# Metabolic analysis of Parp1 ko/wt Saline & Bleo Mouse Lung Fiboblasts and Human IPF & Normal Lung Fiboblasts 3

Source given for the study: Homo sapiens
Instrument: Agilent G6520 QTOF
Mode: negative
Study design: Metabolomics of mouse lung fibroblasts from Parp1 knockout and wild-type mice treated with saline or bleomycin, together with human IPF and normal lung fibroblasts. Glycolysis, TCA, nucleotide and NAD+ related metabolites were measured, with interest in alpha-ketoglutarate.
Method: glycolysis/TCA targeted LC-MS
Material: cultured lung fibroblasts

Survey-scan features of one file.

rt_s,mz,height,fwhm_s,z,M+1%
883,261.060,9.6e2,18,-,-
883,176.042,6.0e2,30,-,-
884,210.929,9.0e2,12,-,-
886,214.030,8.9e2,13,-,-
886,121.028,8.0e2,14,-,-
887,71.013,6.6e2,17,-,-
887,285.940,6.5e2,13,-,-
888,115.003,1.4e3,21,-,-
888,88.040,1.0e3,18,-,-
888,265.987,5.5e2,6,-,-
889,283.943,1.1e3,15,-,-
889,116.071,8.4e2,12,-,-
889,285.101,8.0e2,24,-,-
889,299.000,5.7e2,22,-,-
890,134.896,9.4e2,16,-,-
890,114.018,6.8e2,10,-,-
890,418.991,6.6e2,8,-,-
892,984.001,1.2e3,11,-,-
893,302.066,1.0e3,7,-,-
893,241.957,8.1e2,8,-,-
893,235.179,7.4e2,19,-,-
894,134.893,8.5e2,8,-,-
894,514.061,7.7e2,11,-,-
894,171.099,7.4e2,7,-,-
896,562.034,9.7e2,26,-,-
896,506.090,5.9e2,7,-,-
897,375.016,1.6e3,23,-,-
897,854.118,7.7e2,20,1,45
899,722.057,1.4e3,21,-,-
899,184.001,1.3e3,26,-,-
899,360.049,1.2e3,15,-,-
899,550.060,1.2e3,20,-,-
899,332.052,5.9e2,11,-,-
900,208.018,1.3e3,16,-,-
900,299.005,6.9e2,28,-,-
900,1022.150,5.9e2,16,-,-
901,983.999,1.3e3,47,-,-
901,542.052,7.1e2,14,-,-
902,128.136,1.0e3,20,-,-
902,208.020,9.7e2,17,-,-
902,506.095,8.3e2,12,-,-
902,544.052,8.0e2,18,-,-
902,911.072,7.4e2,19,-,-
902,1044.133,6.1e2,16,-,-
903,576.030,1.1e3,16,-,-
903,529.081,6.1e2,9,-,-
904,417.002,1.5e3,29,-,-
904,168.146,6.0e2,16,-,-
905,129.090,7.1e2,47,-,-
906,171.137,8.8e2,29,-,-
907,207.005,5.5e2,11,-,-
908,219.977,7.3e2,18,-,-
908,174.992,6.9e2,10,-,-
908,728.995,5.6e2,15,-,-
910,1063.024,6.1e2,14,-,-
911,856.979,6.8e2,97,-,-
912,285.098,7.4e2,19,-,-
912,283.945,7.2e2,25,-,-
912,253.215,6.7e2,27,-,-
913,241.960,8.3e2,23,-,-
914,241.217,1.1e3,19,-,-
915,261.058,9.7e2,12,-,-
915,116.069,7.8e2,7,-,-
915,171.103,7.2e2,32,-,-
915,269.246,6.0e2,36,-,-
918,274.049,6.8e2,9,-,-
919,243.042,1.5e3,15,-,-
919,134.895,9.1e2,35,-,-
919,978.974,6.2e2,33,-,-
919,174.987,5.6e2,4,-,-
920,288.908,9.1e2,17,-,-
920,173.105,8.2e2,29,-,-
923,339.032,6.9e2,23,-,-
923,903.959,6.4e2,10,-,-
928,263.048,5.9e2,14,-,-
928,208.072,5.8e2,7,-,-
929,1042.039,1.1e3,118,-,-
929,223.021,5.6e2,10,-,-
930,116.968,1.4e3,51,-,-
931,285.101,9.4e2,11,-,-
931,92.927,9.3e2,44,-,-
931,227.200,7.0e2,38,-,-
931,182.058,6.8e2,7,-,-
931,903.449,6.5e2,7,-,-
933,220.032,9.9e2,25,-,-
934,345.091,5.5e2,7,-,-
936,96.969,9.7e2,16,-,-
936,152.938,9.0e2,42,-,-
937,78.958,8.1e2,17,-,-
937,121.031,7.0e2,21,-,-
938,253.214,6.7e2,23,-,-
939,145.059,5.6e2,12,-,-
940,274.050,9.4e2,25,-,-
943,581.957,9.8e2,21,-,-
943,345.087,7.9e2,15,-,-
943,305.022,6.4e2,20,-,-
944,325.019,1.3e3,15,-,-
944,234.922,1.1e3,25,-,-
944,339.029,8.3e2,8,-,-
945,325.017,1.2e3,55,-,-
945,470.249,7.5e2,12,-,-
945,195.808,5.9e2,7,-,-
946,263.051,5.7e2,12,-,-
947,235.178,7.7e2,23,-,-
947,199.803,6.4e2,7,-,-
948,292.893,6.9e2,23,-,-
949,1010.020,6.5e2,47,-,-
949,958.237,6.1e2,5,-,-
950,250.978,7.1e2,15,-,-
952,284.265,1.1e3,21,-,-
952,339.032,7.1e2,14,-,-
953,489.285,5.9e2,7,-,-
955,121.031,7.9e2,25,-,-
955,193.052,7.1e2,40,-,-
956,233.924,1.1e3,17,-,-
956,195.810,7.6e2,8,-,-
956,305.020,5.8e2,22,-,-
956,981.666,5.6e2,6,-,-
957,227.198,8.2e2,16,-,-
959,755.982,1.0e3,74,-,-
959,581.954,5.9e2,23,-,-
960,274.050,9.7e2,12,-,-
960,470.254,8.2e2,64,-,-
961,173.956,6.4e2,64,-,-
962,152.937,6.6e2,24,-,-
963,984.014,9.7e2,15,-,-
963,199.969,9.6e2,14,-,-
963,174.991,5.8e2,14,-,-
964,275.117,8.5e2,10,-,-
964,1080.005,6.2e2,75,-,-
964,213.945,5.9e2,4,-,-
965,161.992,6.1e2,13,-,-
966,217.991,1.4e3,14,-,-
966,281.248,1.3e3,185,-,-
966,387.116,7.6e2,8,-,-
966,1007.992,6.3e2,41,-,-
967,303.013,1.2e3,9,-,-
968,281.027,9.1e2,10,-,-
968,213.942,8.4e2,8,-,-
969,174.954,6.2e2,14,-,-
970,284.265,1.1e3,6,-,-
970,248.043,1.1e3,60,-,-
970,299.004,7.2e2,11,-,-
970,253.215,6.2e2,31,-,-
971,241.058,6.8e2,16,-,-
972,978.978,7.1e2,24,-,-
972,882.020,6.6e2,86,-,-
972,132.994,6.1e2,20,-,-
972,268.898,5.8e2,11,-,-
973,274.053,1.1e3,22,-,-
973,134.895,1.0e3,19,-,-
973,116.969,9.3e2,11,-,-
973,339.029,7.1e2,37,-,-
974,154.026,1.2e3,17,-,-
974,285.100,6.9e2,10,-,-
974,263.049,6.6e2,13,-,-
976,145.059,7.2e2,27,-,-
976,909.061,5.6e2,10,-,-
977,258.917,6.5e2,10,-,-
977,195.810,5.7e2,22,-,-
978,227.198,8.0e2,21,-,-
979,856.980,7.4e2,65,-,-
979,345.085,6.2e2,31,-,-
980,143.104,1.0e3,7,-,-
980,234.920,7.8e2,16,-,-
980,292.889,6.2e2,23,-,-
982,209.931,7.0e2,25,-,-
982,235.180,6.8e2,17,-,-
982,489.279,6.6e2,14,-,-
983,142.019,5.5e2,11,-,-
984,487.283,9.8e2,20,-,-
984,258.039,8.4e2,9,-,-
984,197.808,7.4e2,80,-,-
984,250.980,5.5e2,6,-,-
985,171.098,6.7e2,13,-,-
985,209.936,6.4e2,10,-,-
985,327.014,6.4e2,6,-,-
985,287.912,5.6e2,23,-,-
985,713.350,5.6e2,11,-,-
986,260.023,9.4e2,14,-,-
987,233.922,8.8e2,10,-,-
987,136.935,7.1e2,19,-,-
988,470.256,8.2e2,17,-,-
988,174.954,7.7e2,33,-,-
988,760.261,6.5e2,15,-,-
989,581.956,6.3e2,33,-,-
990,261.057,1.4e3,39,-,-
991,261.107,6.3e2,11,-,-
992,299.005,7.6e2,19,-,-
992,195.031,6.3e2,23,-,-
994,442.113,1.1e3,14,-,-
994,173.958,6.7e2,23,-,-
995,285.101,1.0e3,24,-,-
996,996.280,7.4e2,7,-,-
996,223.017,5.5e2,11,-,-
997,187.095,5.8e2,15,-,-
997,299.001,5.6e2,8,-,-
998,431.225,5.5e2,16,-,-
1000,210.086,9.9e2,14,-,-
1000,167.043,5.5e2,17,-,-
1001,260.087,1.3e3,17,-,-
1001,978.972,9.0e2,3,-,-
1001,248.075,8.4e2,8,-,-
1001,184.106,7.3e2,7,-,-
1001,350.041,7.1e2,11,-,-
1001,242.082,5.5e2,13,-,-
1002,160.006,1.4e3,17,-,-
1002,238.078,6.5e2,15,-,-
1002,198.086,6.1e2,12,-,-
1003,177.034,1.5e3,24,-,-
1003,959.981,1.4e3,58,-,-
1003,155.080,8.8e2,15,-,-
1003,193.098,7.6e2,14,-,-
1003,253.219,6.2e2,10,-,-
1004,345.034,1.4e3,21,-,-
1004,197.056,1.1e3,18,-,-
1004,171.136,8.9e2,28,-,-
1004,121.030,7.9e2,24,-,-
1005,679.105,7.6e2,19,-,-
1005,171.100,7.0e2,14,-,-
1006,403.986,1.0e3,19,-,-
1006,653.115,8.4e2,13,-,-
1006,155.082,8.2e2,15,-,-
1007,388.012,1.2e3,21,-,-
1007,284.267,1.0e3,29,-,-
1007,193.055,7.7e2,52,-,-
1008,318.075,1.4e3,21,-,-
1008,695.080,6.7e2,19,-,-
1009,857.969,8.4e2,15,-,-
1009,354.054,7.4e2,15,-,-
1010,258.920,9.8e2,31,-,-
1010,248.078,8.6e2,7,-,-
1011,958.383,1.0e3,5,-,-
1012,984.002,1.2e3,62,-,-
1013,1005.969,1.1e3,65,-,-
1013,284.270,9.3e2,13,-,-
1013,315.184,7.0e2,12,-,-
1013,145.064,5.5e2,9,-,-
1014,136.935,8.4e2,19,-,-
1015,233.922,5.7e2,10,-,-
1015,209.932,5.6e2,25,-,-
1016,288.910,1.1e3,18,-,-
1016,315.178,6.2e2,13,-,-
1017,281.058,8.0e2,10,-,-
1017,668.191,7.8e2,17,1,48
1017,299.005,7.7e2,15,-,-
1017,173.956,7.2e2,54,-,-
1018,258.923,8.0e2,11,-,-
1018,470.256,5.8e2,14,-,-
1019,261.058,1.1e3,20,-,-
1019,968.003,1.1e3,15,-,-
1019,143.109,8.2e2,11,-,-
1019,978.984,5.8e2,5,-,-
1020,386.016,1.1e3,6,1,32
1020,487.287,9.1e2,27,-,-
1020,116.071,8.7e2,10,-,-
1020,176.044,8.4e2,67,-,-
1021,116.967,1.1e3,79,-,-
1021,325.014,8.2e2,13,-,-
1022,176.983,1.6e3,39,-,-
1022,134.894,9.7e2,10,-,-
1022,285.106,8.7e2,9,-,-
1022,318.074,7.9e2,9,-,-
1022,234.925,6.2e2,10,-,-
1023,245.113,1.5e3,12,-,-
1023,248.043,7.5e2,13,-,-
1023,350.095,6.4e2,11,-,-
1024,289.113,7.5e2,6,-,-
1024,140.014,6.8e2,11,-,-
1024,192.958,6.4e2,22,-,-
1025,227.201,8.8e2,68,-,-
1025,258.920,8.7e2,12,-,-
1025,121.031,6.6e2,18,-,-
1026,267.088,1.2e3,5,-,-
1027,208.071,6.9e2,16,-,-
1027,993.007,5.7e2,16,-,-
1028,152.935,8.9e2,31,-,-
1028,306.232,6.5e2,15,-,-
1028,199.070,6.4e2,14,-,-
1028,260.091,6.0e2,8,-,-
1028,145.092,5.5e2,8,-,-
1029,284.124,8.5e2,14,-,-
1029,241.218,7.9e2,10,-,-
1029,171.102,6.9e2,9,-,-
1029,539.103,6.1e2,12,-,-
1030,275.100,7.0e2,7,-,-
1030,199.168,6.3e2,21,-,-
1031,267.091,1.4e3,8,-,-
1031,517.107,1.4e3,17,-,-
1031,247.986,1.0e3,8,-,-
1031,257.074,7.5e2,13,-,-
1032,351.099,1.2e3,10,-,-
1032,305.942,6.5e2,8,-,-
1032,302.103,6.0e2,11,-,-
1032,156.935,5.7e2,4,-,-
1032,288.004,5.6e2,12,-,-
1032,144.067,5.5e2,9,-,-
1033,443.044,1.5e3,12,-,-
1033,136.923,1.1e3,15,-,-
1033,130.051,8.9e2,15,-,-
1033,243.155,7.7e2,9,-,-
1033,171.098,7.5e2,11,-,-
1033,193.047,6.1e2,9,-,-
1034,562.135,1.4e3,11,1,29
1034,120.980,1.4e3,14,-,-
1034,373.082,1.4e3,15,-,-
1034,219.065,1.0e3,8,-,-
1034,273.120,9.1e2,13,-,-
1034,129.092,7.1e2,16,-,-
1034,584.118,6.3e2,11,-,-
1035,334.032,9.5e2,13,-,-
1035,134.892,9.1e2,19,-,-
1035,159.067,9.0e2,6,-,-
1035,170.901,8.5e2,11,-,-
1035,409.062,7.7e2,16,-,-
1035,389.053,6.7e2,6,-,-
1035,243.158,6.3e2,9,-,-
1035,129.054,5.6e2,8,-,-
1035,157.084,5.5e2,12,-,-
1036,247.982,1.0e3,16,-,-
1036,289.989,9.7e2,8,-,-
1036,371.057,6.9e2,6,-,-
1036,391.053,6.1e2,6,-,-
1036,291.093,5.6e2,11,-,-
1037,115.076,8.8e2,64,-,-
1037,545.067,7.0e2,8,-,-
1038,173.082,1.2e3,13,-,-
1039,285.098,1.0e3,10,-,-
1039,369.068,9.4e2,16,-,-
1040,663.086,7.4e2,19,-,-
1040,159.065,7.0e2,10,-,-
1041,145.052,1.1e3,9,-,-
1041,176.043,1.1e3,18,-,-
1041,145.094,6.4e2,7,-,-
1041,272.089,6.4e2,23,-,-
1042,215.127,1.0e3,13,-,-
1042,171.137,9.0e2,27,-,-
1043,1010.030,5.5e2,24,-,-
1044,536.069,1.4e3,11,1,26
1044,958.227,6.8e2,6,-,-
1044,131.034,6.6e2,8,-,-
1045,275.022,9.3e2,12,-,-
1045,121.031,8.1e2,19,-,-
1045,152.046,5.8e2,7,-,-
1046,241.216,1.2e3,69,-,-
1047,166.975,1.2e3,13,-,-
1047,190.018,1.2e3,17,-,-
1047,238.984,6.5e2,7,-,-
1048,235.991,9.2e2,17,-,-
1048,129.020,8.5e2,26,-,-
1048,284.270,8.0e2,8,-,-
1048,116.006,7.1e2,10,-,-
1049,285.100,1.1e3,106,-,-
1049,319.043,7.4e2,5,-,-
1051,323.002,1.1e3,11,-,-
1051,68.050,9.1e2,16,-,-
1051,172.005,5.7e2,14,-,-
1052,231.022,1.2e3,12,-,-
1052,302.942,9.7e2,11,-,-
1052,130.086,8.7e2,19,-,-
1052,313.968,5.6e2,8,-,-
1053,314.965,1.4e3,6,-,-
1053,495.060,1.4e3,12,-,-
1053,316.979,1.2e3,19,-,-
1053,208.072,6.5e2,7,-,-
1053,437.059,6.0e2,12,-,-
1053,531.085,6.0e2,15,-,-
1053,129.090,5.5e2,72,-,-
1054,264.039,1.4e3,16,-,-
1054,583.065,1.3e3,9,1,47
1054,401.018,1.3e3,11,-,-
1054,411.004,1.1e3,14,-,-
1054,489.033,1.0e3,13,-,-
1054,338.976,9.9e2,9,-,-
1054,168.984,9.2e2,10,-,-
1054,143.106,9.1e2,34,-,-
1054,319.040,7.6e2,7,-,-
1054,364.938,5.9e2,13,-,-
1054,619.097,5.7e2,11,-,-
1055,489.042,1.3e3,13,-,-
1055,270.965,1.2e3,10,-,-
1055,357.091,9.3e2,12,-,-
1055,348.959,9.1e2,15,-,-
1055,303.031,6.7e2,8,-,-
1055,176.039,6.7e2,7,-,-
1055,399.010,6.5e2,8,-,-
1055,426.983,5.6e2,14,-,-
1056,525.067,1.3e3,12,-,-
1056,394.947,9.0e2,10,-,-
1056,1063.020,8.6e2,134,-,-
1056,171.137,7.9e2,12,-,-
1056,400.965,7.5e2,8,-,-
1056,1010.019,7.3e2,46,-,-
1056,488.970,7.2e2,8,-,-
1056,1080.008,7.0e2,70,-,-
1056,177.038,6.2e2,12,-,-
1056,472.996,6.1e2,11,-,-
1057,284.266,1.5e3,11,-,-
1057,1176.231,1.5e3,14,1,28
1057,984.003,1.4e3,56,1,37
